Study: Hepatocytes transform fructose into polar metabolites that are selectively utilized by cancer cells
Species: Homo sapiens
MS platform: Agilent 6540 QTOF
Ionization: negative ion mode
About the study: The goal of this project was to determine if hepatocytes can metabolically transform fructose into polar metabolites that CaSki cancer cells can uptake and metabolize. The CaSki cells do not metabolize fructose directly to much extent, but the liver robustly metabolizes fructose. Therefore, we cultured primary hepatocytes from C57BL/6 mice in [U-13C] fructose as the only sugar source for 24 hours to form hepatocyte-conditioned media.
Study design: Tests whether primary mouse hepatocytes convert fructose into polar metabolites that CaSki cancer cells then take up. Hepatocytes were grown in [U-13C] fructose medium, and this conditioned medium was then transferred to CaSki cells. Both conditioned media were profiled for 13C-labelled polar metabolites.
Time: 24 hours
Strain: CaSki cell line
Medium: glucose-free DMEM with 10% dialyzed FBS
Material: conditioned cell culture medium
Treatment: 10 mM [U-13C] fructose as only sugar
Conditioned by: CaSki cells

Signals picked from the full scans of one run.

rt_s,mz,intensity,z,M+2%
431,111.003,6.5e2,-,-
432,423.212,1.9e3,-,-
432,311.071,1.6e3,-,-
432,395.109,8.5e2,-,-
432,265.014,8.4e2,-,-
433,188.983,1.8e3,-,-
433,437.052,1.4e3,-,-
433,421.084,9.5e2,-,-
433,475.136,9.1e2,-,-
433,95.062,8.3e2,-,-
433,582.214,7.6e2,-,-
433,459.043,7.4e2,-,-
433,356.179,6.0e2,-,-
433,336.139,5.5e2,-,-
434,273.102,8.4e2,-,-
434,104.000,8.3e2,-,-
434,388.972,8.1e2,-,-
434,338.973,7.2e2,-,-
434,161.957,6.9e2,-,-
434,362.020,6.5e2,-,-
434,170.998,6.5e2,-,-
434,254.004,6.3e2,-,-
435,245.115,1.9e3,-,-
435,175.063,8.6e2,-,-
435,179.057,8.0e2,-,-
435,430.066,7.7e2,-,-
435,339.201,5.9e2,-,-
436,214.835,1.3e3,-,-
436,325.095,8.2e2,-,-
436,338.912,8.1e2,-,-
436,89.040,7.8e2,-,-
436,128.001,5.6e2,-,-
437,246.050,1.7e3,-,-
437,294.183,1.1e3,-,-
437,544.972,9.3e2,-,-
437,273.992,8.3e2,-,-
437,133.013,8.3e2,-,-
437,575.115,6.6e2,-,-
438,373.186,1.7e3,-,-
438,133.017,1.1e3,-,-
438,424.206,1.0e3,-,-
438,288.060,1.0e3,-,-
438,173.080,8.4e2,-,-
438,126.905,7.0e2,-,-
439,230.988,1.1e3,-,-
439,103.005,1.1e3,-,-
439,437.153,9.3e2,-,-
439,350.869,8.1e2,-,-
439,180.999,8.1e2,-,-
439,435.809,5.5e2,-,-
439,434.144,5.4e2,-,-
440,101.063,8.1e2,-,-
440,276.104,7.3e2,-,-
440,281.254,6.4e2,-,-
440,290.991,5.8e2,-,-
441,140.074,9.9e2,-,-
441,161.951,9.0e2,-,-
442,282.989,6.5e2,-,-
443,294.079,1.1e3,-,-
443,135.038,9.1e2,-,-
443,283.072,9.0e2,-,-
443,132.870,8.8e2,-,-
443,273.097,8.7e2,-,-
443,240.999,6.4e2,-,-
443,127.896,6.4e2,-,-
443,130.091,5.6e2,-,-
444,139.007,8.2e2,-,-
445,158.998,9.0e2,-,-
445,95.063,8.9e2,-,-
445,103.001,7.9e2,-,-
445,437.810,6.8e2,-,-
445,304.136,6.3e2,-,-
445,594.968,5.9e2,-,-
446,490.972,9.5e2,-,-
446,341.145,6.1e2,-,-
446,329.103,5.8e2,-,-
446,272.988,5.7e2,-,-
447,294.074,1.1e3,-,-
447,435.814,6.5e2,-,-
447,105.936,5.7e2,-,-
448,162.953,1.8e3,-,-
448,230.991,1.3e3,-,-
448,227.205,6.4e2,-,-
448,394.145,5.8e2,-,-
448,107.936,5.6e2,-,-
448,322.987,5.4e2,-,-
449,437.804,6.8e2,-,-
450,317.137,1.4e3,-,-
450,165.031,8.7e2,-,-
450,168.055,6.2e2,-,-
450,304.144,6.1e2,-,-
450,384.150,5.7e2,-,-
450,143.112,5.6e2,-,-
451,117.959,1.2e3,-,-
451,280.991,9.1e2,-,-
452,494.977,1.0e3,-,-
452,317.133,9.7e2,-,-
452,138.943,9.4e2,-,-
452,259.078,5.8e2,-,-
453,199.068,1.6e3,-,-
453,239.140,8.6e2,-,-
454,289.054,1.5e3,-,-
454,135.033,1.0e3,-,-
454,171.068,7.6e2,-,-
454,205.073,7.4e2,-,-
454,200.944,6.0e2,-,-
455,490.976,9.0e2,-,-
455,178.076,5.5e2,-,-
455,340.990,5.3e2,-,-
456,57.034,7.9e2,-,-
456,322.983,6.0e2,-,-
457,158.991,8.9e2,-,-
457,426.840,6.1e2,-,-
458,186.089,1.3e3,-,-
458,212.838,9.9e2,-,-
458,280.986,8.8e2,-,-
458,150.097,7.9e2,-,-
458,338.908,7.3e2,-,-
458,127.900,5.6e2,-,-
458,71.014,5.5e2,-,-
459,256.241,1.4e3,-,-
459,222.058,1.2e3,-,-
459,215.038,6.4e2,-,-
459,266.017,5.6e2,-,-
460,220.891,1.2e3,-,-
460,140.986,8.7e2,-,-
460,437.811,6.6e2,-,-
460,104.002,5.7e2,-,-
460,390.990,5.4e2,-,-
461,382.180,8.6e2,-,-
461,260.902,8.2e2,-,-
461,291.065,5.8e2,-,-
461,488.971,5.4e2,-,-
462,383.181,1.5e3,-,-
462,165.042,1.4e3,-,-
462,121.032,6.5e2,-,-
462,209.076,5.8e2,-,-
463,240.995,6.7e2,-,-
463,438.978,6.2e2,-,-
463,139.007,6.2e2,-,-
463,330.111,6.1e2,-,-
463,272.983,5.5e2,-,-
464,169.098,1.1e3,-,-
464,102.057,6.9e2,-,-
465,247.073,8.9e2,-,-
465,196.941,8.1e2,-,-
465,388.979,5.7e2,-,-
466,212.916,1.1e3,-,-
466,217.046,8.1e2,-,-
466,307.098,7.4e2,-,-
466,282.985,6.1e2,-,-
467,164.041,1.7e3,-,-
467,140.982,1.0e3,-,-
467,95.061,7.8e2,-,-
467,135.948,7.7e2,-,-
467,135.032,6.4e2,-,-
467,200.946,5.6e2,-,-
468,294.185,1.0e3,-,-
468,135.036,8.5e2,-,-
468,356.149,6.2e2,-,-
468,178.075,5.6e2,-,-
469,117.053,1.0e3,-,-
469,239.139,8.3e2,-,-
470,169.056,9.8e2,-,-
470,218.051,9.0e2,-,-
470,364.133,7.3e2,-,-
470,338.973,6.6e2,-,-
471,95.982,1.8e3,-,-
471,119.038,9.0e2,-,-
471,161.045,8.7e2,-,-
471,437.806,8.1e2,-,-
471,981.997,6.5e2,-,-
471,544.965,5.4e2,-,-
472,237.127,8.7e2,-,-
472,325.186,7.8e2,-,-
472,311.171,6.0e2,-,-
473,444.977,1.5e3,-,-
473,178.844,1.2e3,-,-
473,105.940,6.5e2,-,-
474,180.842,7.4e2,-,-
474,237.130,6.7e2,-,-
475,117.961,1.1e3,-,-
475,127.900,6.8e2,-,-
475,116.074,5.7e2,-,-
476,158.997,7.6e2,-,-
476,115.006,6.1e2,-,-
477,140.988,1.0e3,-,-
477,211.076,7.4e2,-,-
477,328.907,7.0e2,-,-
477,210.993,5.5e2,-,-
479,320.096,1.7e3,-,-
479,198.954,6.9e2,-,-
479,180.073,6.5e2,-,-
480,105.038,1.1e3,-,-
480,169.102,9.5e2,-,-
480,161.951,7.6e2,-,-
480,342.828,5.6e2,-,-
481,175.062,7.8e2,-,-
481,544.969,6.9e2,-,-
482,166.961,1.0e3,-,-
